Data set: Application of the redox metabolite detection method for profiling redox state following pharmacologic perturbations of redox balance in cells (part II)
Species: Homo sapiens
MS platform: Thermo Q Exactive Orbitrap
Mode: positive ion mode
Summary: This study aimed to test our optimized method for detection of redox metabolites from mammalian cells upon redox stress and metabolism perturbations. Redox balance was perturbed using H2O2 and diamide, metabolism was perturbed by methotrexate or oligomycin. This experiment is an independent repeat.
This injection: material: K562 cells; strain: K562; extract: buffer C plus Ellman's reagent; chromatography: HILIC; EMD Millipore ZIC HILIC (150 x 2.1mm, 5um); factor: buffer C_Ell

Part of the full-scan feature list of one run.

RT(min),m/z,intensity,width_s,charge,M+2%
7.43,171.074,2.6e5,11,-,-
7.43,245.065,2.1e5,20,-,-
7.43,142.096,2.1e5,13,-,-
7.43,191.105,2.1e5,13,-,-
7.43,118.065,2.0e5,13,-,-
7.43,137.060,1.9e5,15,-,-
7.43,131.162,1.7e5,69,-,-
7.43,385.219,1.6e5,11,-,-
7.43,456.181,1.6e5,13,-,-
7.43,244.165,1.4e5,13,-,-
7.43,344.133,1.2e5,13,-,-
7.43,440.942,1.1e5,15,-,-
7.43,134.081,1.1e5,15,-,-
7.43,215.064,1.1e5,11,-,-
7.43,248.016,1.1e5,22,-,-
7.43,235.169,9.4e4,24,-,-
7.43,328.010,9.2e4,11,-,-
7.43,288.202,9.1e4,15,-,-
7.43,159.117,8.4e4,26,-,-
7.43,157.133,8.3e4,17,-,-
7.43,438.037,7.7e4,11,-,-
7.43,808.579,7.5e4,11,-,-
7.43,129.064,6.3e4,11,-,-
7.43,120.055,5.8e4,9,-,-
7.43,138.055,5.5e4,9,-,-
7.46,145.099,6.1e5,13,-,-
7.46,277.089,3.3e5,15,-,-
7.46,183.078,3.1e5,17,-,-
7.46,236.072,2.1e5,28,-,-
7.46,279.158,2.0e5,224,-,-
7.46,91.054,1.7e5,15,-,-
7.46,429.100,1.4e5,13,-,-
7.46,195.074,1.3e5,15,-,-
7.46,310.150,9.3e4,9,-,-
7.46,437.131,9.3e4,13,-,-
7.46,150.076,9.1e4,17,-,-
7.46,107.049,9.1e4,13,-,-
7.46,261.054,8.9e4,13,-,-
7.46,213.094,8.9e4,9,-,-
7.46,127.076,8.6e4,13,-,-
7.46,353.120,8.3e4,11,-,-
7.46,160.043,7.0e4,17,-,-
7.46,532.439,6.3e4,22,-,-
7.46,74.060,5.4e4,9,-,-
7.50,182.091,2.4e5,15,-,-
7.50,130.067,1.5e5,13,-,-
7.50,260.196,8.8e4,15,-,-
7.50,257.074,6.3e4,11,-,-
7.50,222.097,6.0e4,11,-,-
7.50,399.346,4.8e4,9,-,-
7.54,203.223,1.4e5,50,-,-
7.54,186.160,9.3e4,15,-,-
7.54,252.095,9.0e4,13,-,-
7.54,444.331,7.5e4,13,-,-
7.54,209.068,7.0e4,11,-,-
7.54,125.036,6.8e4,11,-,-
7.54,130.086,6.1e4,13,-,-
7.54,200.183,4.8e4,13,-,-
7.57,189.087,2.8e5,15,-,-
7.57,308.133,1.6e5,18,-,-
7.57,139.123,1.5e5,69,-,-
7.57,448.362,1.3e5,30,-,-
7.57,428.275,1.2e5,67,-,-
7.57,210.061,9.6e4,17,-,-
7.57,133.061,9.0e4,11,-,-
7.57,664.461,7.7e4,11,-,-
7.57,230.006,7.6e4,15,-,-
7.57,358.233,6.9e4,11,-,-
7.57,150.998,6.6e4,9,-,-
7.57,159.149,6.2e4,11,-,-
7.57,320.181,5.4e4,13,-,-
7.61,244.190,1.3e5,80,-,-
7.61,235.128,1.1e5,11,-,-
7.61,146.092,1.1e5,9,-,-
7.61,399.250,8.5e4,9,-,-
7.61,285.091,7.7e4,13,-,-
7.61,156.987,7.4e4,20,-,-
7.61,203.183,6.4e4,17,-,-
7.61,220.133,5.3e4,11,-,-
7.64,162.119,5.8e5,15,-,-
7.64,276.144,2.4e5,15,-,-
7.64,417.208,2.1e5,13,-,-
7.64,128.953,1.5e5,15,-,-
7.64,161.092,1.4e5,11,-,-
7.64,224.058,1.1e5,17,-,-
7.64,464.373,1.1e5,59,-,-
7.64,488.357,8.6e4,13,-,-
7.68,233.063,3.7e5,17,-,-
7.68,304.247,8.5e4,15,-,-
7.68,128.070,8.1e4,24,-,-
7.68,383.217,4.9e4,13,-,-
7.72,162.120,9.0e5,11,-,-
7.72,163.109,4.8e5,15,-,-
7.72,162.103,4.4e5,11,-,-
7.72,162.057,3.1e5,11,-,-
7.72,162.101,1.7e5,9,-,-
7.72,307.064,1.3e5,17,-,-
7.72,172.169,1.1e5,24,-,-
7.72,102.091,9.9e4,24,-,-
7.72,285.081,9.8e4,22,-,-
7.72,283.001,9.6e4,9,-,-
7.72,300.201,9.6e4,13,-,-
7.72,163.042,8.2e4,11,-,-
7.72,153.041,7.6e4,9,-,-
7.72,121.039,7.3e4,50,-,-
7.72,620.435,7.0e4,13,-,-
7.72,90.091,6.5e4,17,-,-
7.75,371.112,1.3e5,15,-,-
7.75,97.991,1.3e5,109,-,-
7.75,230.113,1.3e5,26,-,-
7.75,177.113,9.9e4,54,-,-
7.75,147.114,9.9e4,9,-,-
7.75,252.095,9.7e4,11,-,-
7.75,450.022,6.5e4,13,-,-
7.79,266.069,2.6e5,15,-,-
7.79,229.079,1.2e5,20,-,-
7.79,134.081,1.1e5,17,-,-
7.79,172.096,1.0e5,28,-,-
7.79,225.098,1.0e5,15,-,-
7.79,159.117,1.0e5,37,-,-
7.79,359.203,7.1e4,9,-,-
7.79,440.205,7.0e4,26,-,-
7.79,229.093,6.8e4,9,-,-
7.79,145.170,5.5e4,30,-,-
7.79,188.176,5.2e4,24,-,-
7.83,236.014,4.3e5,30,-,-
7.83,832.113,2.5e5,13,-,-
7.83,405.569,2.3e5,15,-,-
7.83,392.192,1.9e5,11,-,-
7.83,129.066,1.7e5,13,-,-
7.83,264.107,1.5e5,15,-,-
7.83,89.107,1.5e5,58,-,-
7.83,407.110,1.1e5,17,-,-
7.83,252.107,1.1e5,15,-,-
7.83,854.094,9.1e4,11,-,-
7.83,374.062,8.1e4,9,-,-
7.83,173.056,7.4e4,39,-,-
7.83,416.554,6.3e4,9,-,-
7.83,191.066,6.3e4,33,-,-
7.83,532.083,5.8e4,13,-,-
7.83,201.087,4.9e4,11,-,-
7.86,277.089,8.3e5,13,1,-
7.86,391.101,5.4e5,13,1,-
7.86,213.063,3.1e5,13,-,-
7.86,230.186,2.6e5,20,-,-
7.86,221.113,1.4e5,11,-,-
7.86,413.083,1.4e5,15,-,-
7.86,386.146,1.4e5,13,-,-
7.86,112.076,1.4e5,13,-,-
7.86,390.105,1.2e5,13,-,-
7.86,590.123,1.2e5,11,-,-
7.86,158.081,1.0e5,15,-,-
7.86,100.112,9.6e4,65,-,-
7.86,192.086,8.9e4,9,-,-
7.86,307.026,8.6e4,17,-,-
7.86,212.084,8.4e4,15,-,-
7.86,203.139,7.1e4,11,-,-
7.86,576.409,6.8e4,11,-,-
7.86,488.177,6.4e4,13,-,-
7.86,762.589,5.8e4,13,-,-
7.86,394.082,5.3e4,13,-,-
7.86,451.302,5.1e4,9,-,-
7.90,156.102,8.0e5,13,-,-
7.90,219.026,3.8e5,17,-,-
7.90,261.120,3.0e5,20,-,-
7.90,274.187,1.8e5,17,-,-
7.90,89.034,1.6e5,17,-,-
7.90,220.070,1.3e5,11,-,-
7.90,316.188,1.3e5,22,-,-
7.90,230.006,8.6e4,20,-,-
7.90,186.076,7.7e4,20,-,-
7.90,400.243,6.4e4,30,-,-
7.90,415.211,5.4e4,11,-,-
7.90,156.987,5.1e4,17,-,-
7.90,171.089,5.1e4,22,-,-
7.93,202.082,8.9e5,15,1,-
7.93,145.049,5.1e5,17,-,-
7.93,147.022,4.8e5,24,-,-
7.93,241.129,4.6e5,13,-,-
7.93,198.097,4.6e5,20,-,-
7.93,127.039,3.7e5,15,-,-
7.93,249.108,3.4e5,13,-,-
7.93,85.028,3.1e5,17,-,-
7.93,235.080,2.2e5,22,-,-
7.93,163.060,1.4e5,15,-,-
7.93,389.214,1.2e5,15,-,-
7.93,143.081,1.1e5,13,-,-
7.93,256.081,9.2e4,13,-,-
7.93,222.097,8.9e4,17,-,-
7.93,248.016,8.8e4,17,-,-
7.93,281.029,8.5e4,11,-,-
7.93,399.080,7.6e4,13,-,-
7.93,192.978,6.9e4,9,-,-
7.93,146.159,6.8e4,24,-,-
7.93,212.087,6.5e4,11,-,-
7.93,300.201,6.2e4,15,-,-
7.93,74.060,5.9e4,11,-,-
7.93,189.123,5.8e4,15,-,-
7.93,169.133,5.2e4,9,-,-
7.93,450.022,4.9e4,9,-,-
7.97,148.097,8.8e5,17,1,-
7.97,244.129,8.5e5,17,1,-
7.97,314.084,5.0e5,15,-,-
7.97,130.086,1.8e5,15,-,-
7.97,405.189,1.4e5,17,-,-
7.97,355.233,9.6e4,13,-,-
7.97,246.108,8.5e4,11,-,-
7.97,195.074,8.2e4,15,-,-
7.97,384.179,6.7e4,9,-,-
7.97,213.094,5.7e4,26,-,-
7.97,330.058,5.5e4,11,-,-
7.97,84.081,5.4e4,9,-,-
7.97,328.105,4.9e4,9,-,-
7.97,198.112,4.8e4,11,-,-
8.01,149.027,5.6e5,13,-,-
8.01,376.026,4.7e5,39,-,-
8.01,274.092,4.0e5,15,1,-
8.01,204.009,1.9e5,13,-,-
8.01,181.008,1.1e5,20,-,-
8.01,172.067,1.1e5,9,-,-
8.01,210.017,1.0e5,11,-,-
8.01,233.046,9.9e4,46,-,-
8.01,471.292,8.8e4,15,-,-
8.01,205.086,7.1e4,54,-,-
8.01,337.160,7.0e4,11,-,-
8.01,287.134,6.7e4,20,-,-
8.01,257.074,6.6e4,17,-,-
8.01,401.114,6.6e4,13,-,-
8.01,163.075,6.2e4,33,-,-
8.01,317.145,6.2e4,11,-,-
8.01,236.998,6.2e4,17,-,-
8.01,128.953,6.0e4,15,-,-
8.01,532.439,5.6e4,15,-,-
8.01,84.044,4.8e4,17,-,-
8.04,236.149,2.5e5,13,2,-
8.04,215.223,7.1e4,26,-,-
8.04,444.331,4.7e4,11,-,-
8.08,224.113,1.9e5,15,-,-
8.08,288.166,1.2e5,15,-,-
8.08,403.010,7.7e4,9,-,-
8.08,304.247,6.1e4,24,-,-
8.11,209.003,2.6e5,13,-,-
8.11,225.048,1.1e5,11,-,-
8.11,243.108,9.8e4,17,-,-
8.11,377.030,9.6e4,22,-,-
8.11,226.082,8.9e4,22,-,-
8.15,247.128,5.0e5,17,1,-
8.15,530.997,3.3e5,9,-,-
8.15,207.086,2.1e5,13,-,-
8.15,203.066,2.1e5,13,-,-
8.15,231.145,1.7e5,13,-,-
8.15,242.123,1.4e5,13,-,-
8.15,270.154,1.3e5,11,-,-
8.15,261.108,1.1e5,17,-,-
8.15,243.097,9.7e4,13,-,-
8.15,178.123,7.0e4,24,-,-
8.15,419.224,6.8e4,9,-,-
8.15,185.056,6.8e4,11,-,-
8.15,263.052,5.2e4,9,-,-
8.19,361.207,4.1e5,13,1,-
8.19,276.050,2.4e5,22,-,-
8.19,213.015,2.1e5,13,-,-
8.19,117.066,1.3e5,13,-,-
8.19,276.144,1.1e5,9,-,-
8.19,164.995,1.1e5,9,-,-
8.19,205.057,9.4e4,9,-,-
8.19,246.000,8.5e4,13,-,-
8.19,291.021,8.4e4,11,-,-
8.19,234.997,8.3e4,11,-,-
8.19,100.076,7.7e4,22,-,-
8.19,283.139,6.9e4,9,-,-
8.19,150.058,6.9e4,20,-,-
8.19,198.128,6.4e4,28,-,-
8.19,309.041,6.2e4,9,-,-
8.19,576.409,5.4e4,9,-,-
8.19,238.180,5.1e4,9,-,-
8.22,269.039,7.2e5,13,-,-
8.22,204.086,4.2e5,13,-,-
8.22,406.131,1.4e5,39,-,-
8.22,375.223,1.2e5,13,-,-
8.22,531.014,1.0e5,9,-,-
8.22,221.113,8.4e4,9,-,-
8.22,206.102,8.2e4,19,-,-
8.22,372.065,7.8e4,30,-,-
8.22,444.244,7.7e4,9,-,-
8.22,116.107,7.2e4,30,-,-
8.22,334.139,6.1e4,9,-,-
8.26,260.123,1.6e5,24,-,-
8.26,565.054,1.1e5,11,-,-
8.26,205.059,9.6e4,9,-,-
8.26,120.055,8.0e4,24,-,-
8.26,102.055,7.0e4,26,-,-
8.26,620.435,6.4e4,26,-,-
8.26,160.060,6.1e4,11,-,-
8.26,217.082,5.3e4,11,-,-
8.30,259.092,7.0e5,13,1,-
8.30,120.011,3.3e5,15,-,-
8.30,398.008,2.0e5,43,-,-
8.30,319.030,1.7e5,13,-,-
8.30,395.132,1.5e5,15,-,-
8.30,122.027,1.2e5,11,-,-
8.30,256.092,1.2e5,13,-,-
8.30,218.048,9.6e4,11,-,-
8.30,396.136,8.5e4,11,-,-
8.30,328.011,8.5e4,37,-,-
8.30,666.130,5.9e4,9,-,-
8.30,353.120,5.9e4,32,-,-
8.30,127.050,5.3e4,13,-,-
8.30,436.341,5.1e4,19,-,-
8.33,339.263,7.5e5,69,-,-
8.33,272.999,7.2e5,15,-,-
8.33,229.957,6.3e5,17,-,-
8.33,90.055,5.2e5,13,-,-
8.33,262.128,4.9e5,11,-,-
8.33,211.947,3.3e5,13,-,-
8.33,260.160,3.3e5,13,-,-
8.33,641.009,2.9e5,13,-,-
8.33,70.777,2.6e5,13,-,-
8.33,106.086,2.3e5,17,-,-
8.33,70.776,1.5e5,11,-,-
8.33,313.143,1.3e5,80,-,-
8.33,431.383,1.3e5,67,-,-
8.33,185.968,1.3e5,11,-,-
8.33,165.996,1.1e5,15,-,-
8.33,301.978,1.0e5,11,-,-
8.33,79.750,1.0e5,13,-,-
8.33,183.965,9.5e4,13,-,-
8.33,101.107,8.3e4,39,-,-
8.33,290.123,8.3e4,22,-,-
8.33,252.997,8.1e4,37,-,-
8.33,976.968,7.8e4,11,-,-
8.33,163.075,7.8e4,11,-,-
8.33,383.217,7.2e4,13,-,-
8.33,150.112,6.5e4,26,-,-
8.33,198.123,5.2e4,9,-,-
8.37,282.117,7.2e5,15,1,-
8.37,284.196,6.2e5,67,1,-
8.37,241.129,4.6e5,19,-,-
8.37,344.993,2.4e5,17,-,-
8.37,235.092,1.8e5,13,-,-
8.37,256.064,1.6e5,17,-,-
8.37,787.602,1.5e5,19,-,-
8.37,298.096,1.4e5,26,-,-
8.37,391.217,1.3e5,11,-,-
8.37,303.118,1.3e5,11,-,-
8.37,332.075,1.2e5,11,-,-
8.37,345.187,9.6e4,11,-,-
8.37,428.123,9.1e4,9,-,-
8.37,746.604,8.5e4,11,-,-
8.37,203.183,8.4e4,43,-,-
8.37,813.680,6.9e4,9,-,-
8.37,170.129,6.4e4,13,-,-
8.40,174.087,9.1e5,15,-,-
8.40,264.107,3.4e5,13,-,-
8.40,702.947,3.2e5,19,1,-
8.40,552.075,3.1e5,19,1,-
8.40,474.255,3.0e5,13,1,-
8.40,192.086,2.7e5,15,-,-
8.40,147.076,2.3e5,26,-,-
8.40,236.112,2.0e5,15,-,-
8.40,129.066,1.8e5,11,-,-
8.40,391.127,1.8e5,19,-,-
8.40,150.076,1.8e5,28,-,-
8.40,340.267,1.8e5,67,-,-
8.40,245.113,1.7e5,32,-,-
8.40,210.089,1.6e5,15,-,-
8.40,521.013,1.3e5,22,-,-
8.40,330.129,1.3e5,11,-,-
8.40,510.047,1.2e5,9,-,-
8.40,105.074,7.9e4,11,-,-
8.40,191.111,7.4e4,22,-,-
8.40,251.185,5.2e4,9,-,-
8.42,308.121,9.4e4,13,-,-
8.44,253.102,8.4e5,15,-,-
8.44,228.144,7.6e5,11,-,-
8.44,322.106,7.5e5,13,1,-
8.44,265.102,4.0e5,15,-,-
8.44,383.399,2.3e5,21,-,-
8.44,260.171,1.7e5,11,-,-
8.44,219.174,1.5e5,17,-,-
8.44,139.050,1.4e5,74,-,-
8.44,247.092,1.4e5,11,-,-
8.44,308.069,4.8e4,6,-,-
8.47,129.054,9.1e5,11,-,-
8.47,362.968,8.8e5,21,1,-
8.47,364.062,8.8e5,13,1,-
8.47,187.107,8.6e5,13,-,-
8.47,146.081,8.5e5,17,-,-
8.47,147.065,6.5e5,11,-,-
8.47,233.063,5.8e5,19,-,-
8.47,238.092,5.1e5,11,-,-
8.47,255.118,5.0e5,15,-,-
8.47,192.065,4.5e5,9,-,-
8.47,210.097,4.0e5,11,-,-
8.47,351.158,3.7e5,15,-,-
8.47,200.113,3.1e5,9,-,-
8.47,167.034,2.9e5,9,-,-
8.47,286.149,2.8e5,13,-,-
8.47,227.102,2.8e5,32,-,-
8.47,202.035,2.7e5,11,-,-
